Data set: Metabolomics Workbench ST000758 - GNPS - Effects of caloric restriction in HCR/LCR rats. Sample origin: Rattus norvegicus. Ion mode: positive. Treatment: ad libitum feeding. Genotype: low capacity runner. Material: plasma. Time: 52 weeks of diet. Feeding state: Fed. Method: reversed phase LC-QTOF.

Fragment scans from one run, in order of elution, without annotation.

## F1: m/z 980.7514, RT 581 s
strong (>30%): 963.726
medium (5-30%): 291.232 655.489

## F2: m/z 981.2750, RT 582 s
strong (>30%): 963.726 964.730 981.277
medium (5-30%): 291.231 429.086 655.488 656.502
weak (<5%): 281.049 282.055 292.236 299.063 341.014 355.071 430.093 503.102 504.115 619.558 903.743

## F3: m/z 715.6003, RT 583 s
strong (>30%): 397.383 715.593
medium (5-30%): 319.227
weak (<5%): 147.117 161.133 189.164 243.210 257.224 301.217 369.353 669.547

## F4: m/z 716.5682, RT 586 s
strong (>30%): 369.350 398.387 670.558 716.572
medium (5-30%): 215.182 243.213 319.228 397.385
weak (<5%): 135.118 147.118 161.133 273.263 302.219 320.225 368.182 675.598 699.508

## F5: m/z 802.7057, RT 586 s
strong (>30%): 802.700
medium (5-30%): 88.113 520.508 784.576
weak (<5%): 184.074 264.267 368.335 369.353 374.167 502.496 503.405 518.500 529.416 529.434 537.479 549.482 551.497 577.512

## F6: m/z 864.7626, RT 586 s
strong (>30%): 551.502 591.497 864.759
medium (5-30%): 577.518 829.717 847.735
weak (<5%): 261.221 279.232 313.276 369.349 467.370 563.470 573.493 575.506

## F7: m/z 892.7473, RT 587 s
strong (>30%): 892.748
medium (5-30%): 573.487 577.517 579.526 591.493 593.510 595.470 619.525 621.487 875.750
weak (<5%): 547.471 571.471 578.522 592.500 597.486 599.501 618.515 857.737

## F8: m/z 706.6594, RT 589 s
strong (>30%): 369.352
medium (5-30%): 367.337 385.348 689.587
weak (<5%): 135.117 147.117 161.133 175.148 243.211 303.232 321.243 671.576

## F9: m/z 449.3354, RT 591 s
strong (>30%): 59.063 449.340
weak (<5%): 368.339

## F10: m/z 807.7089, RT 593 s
strong (>30%): 807.710
medium (5-30%): 184.072 369.348 370.351 772.668
weak (<5%): 59.062 147.114 521.467 533.470 550.483 553.484 720.555 747.514 789.768 790.627 790.661 790.691 799.110

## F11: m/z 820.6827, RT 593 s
strong (>30%): 521.453 522.459 523.464 548.475 549.478 574.492 575.494 803.703
medium (5-30%): 369.352 519.439 520.444 546.460 547.469 573.489 577.507 602.524 603.524
weak (<5%): 550.486

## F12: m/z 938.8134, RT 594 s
strong (>30%): 938.808
medium (5-30%): 88.114
weak (<5%): 369.348 531.398 575.507 577.522 579.533 603.536 618.613 620.615 623.496 627.529 665.526 903.738 921.755 921.790 923.770 935.793

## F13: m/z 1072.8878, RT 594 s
strong (>30%): 369.352 682.613 1072.882
medium (5-30%): 297.243 367.335 665.587
weak (<5%): 279.233 385.348 391.283

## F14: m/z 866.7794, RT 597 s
strong (>30%): 866.773
medium (5-30%): 551.499 575.496 577.518 579.527 593.510
weak (<5%): 263.239 313.276 369.352 451.381 467.372 549.484 562.553 567.493 831.738 834.692 849.679 849.745

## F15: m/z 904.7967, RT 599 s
strong (>30%): 577.520 599.503 855.738 869.796
medium (5-30%): 261.225 369.351 573.483 575.516 591.534 605.508 605.556 617.504 631.480 827.713 869.722 872.726 887.707 887.775

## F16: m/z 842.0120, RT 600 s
strong (>30%): 369.345 509.461 523.466 535.466 547.475 561.472 561.500 569.451 575.496 589.513 824.727 842.022
medium (5-30%): 149.134 165.169 533.443 597.473 603.525 824.710

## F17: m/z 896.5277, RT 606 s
strong (>30%): 597.487 599.501 601.516 879.741
medium (5-30%): 261.222 263.238 337.274 575.502 623.502 861.731 893.880
weak (<5%): 339.289 549.488 573.487 603.533 617.508 625.516

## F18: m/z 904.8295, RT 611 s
strong (>30%): 102.129 904.825
weak (<5%): 74.097 88.112 369.353 601.512 602.540 603.534 624.507 647.497 648.621 887.698 887.747

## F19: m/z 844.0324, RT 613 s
strong (>30%): 184.078 369.350 579.504 826.600
medium (5-30%): 88.116 370.348

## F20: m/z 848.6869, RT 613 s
strong (>30%): 549.482 550.490 551.494 574.491 575.494 576.506 577.509 603.525 831.732
medium (5-30%): 547.471 548.475 552.505 553.507 573.487 579.526 602.521 813.719 846.036

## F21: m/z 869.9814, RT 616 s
strong (>30%): 551.489 597.482 782.566 853.716
medium (5-30%): 147.119 184.068 189.167 313.270 369.347 523.468 535.476 535.486 549.493 551.528 580.546 605.562 613.481 851.867

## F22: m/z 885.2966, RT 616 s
strong (>30%): 563.506 564.508 580.829 877.727 885.289
medium (5-30%): 575.502 576.514 581.835 585.486 597.483 611.504 612.510 612.884 613.895 625.516 626.528 867.762 868.748

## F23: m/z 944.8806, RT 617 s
strong (>30%): 88.114
medium (5-30%): 89.117 102.129

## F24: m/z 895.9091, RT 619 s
strong (>30%): 551.502 623.501
medium (5-30%): 88.113 89.116 313.276 537.488 550.500 561.484 575.502 577.520 579.528 580.530 808.583 848.672 860.708 878.730 879.750
weak (<5%): 593.827

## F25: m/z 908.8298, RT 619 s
strong (>30%): 604.602 908.841
medium (5-30%): 102.128 264.269 586.590

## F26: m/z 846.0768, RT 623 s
strong (>30%): 758.567 828.703
medium (5-30%): 184.079 547.477 549.513 575.495 827.726
weak (<5%): 577.490 827.687

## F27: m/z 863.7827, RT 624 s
strong (>30%): 863.773
medium (5-30%): 549.486 551.502 575.501 577.516 603.533
weak (<5%): 59.063 239.237 547.480 563.501 564.503 566.519 576.505 577.070 589.518 590.513 604.546 846.748

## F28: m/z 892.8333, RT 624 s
strong (>30%): 892.827
medium (5-30%): 88.113
weak (<5%): 59.063 369.353 575.506 577.521 587.510 589.528 599.511 636.633 815.636 827.668 845.660 845.679 857.717 875.751

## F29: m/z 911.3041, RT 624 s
strong (>30%): 911.308
medium (5-30%): 565.517 606.848 607.851 608.858 609.865 610.867 611.879 612.885
weak (<5%): 566.522 611.906 613.887 623.504 624.515 630.615 637.519 638.518 810.606

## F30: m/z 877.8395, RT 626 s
strong (>30%): 576.506 577.510 578.516 579.524 580.528 602.521 603.525 604.528
medium (5-30%): 575.501 601.517 605.541 606.543 860.768
weak (<5%): 263.236 264.241 265.249 842.758 874.965
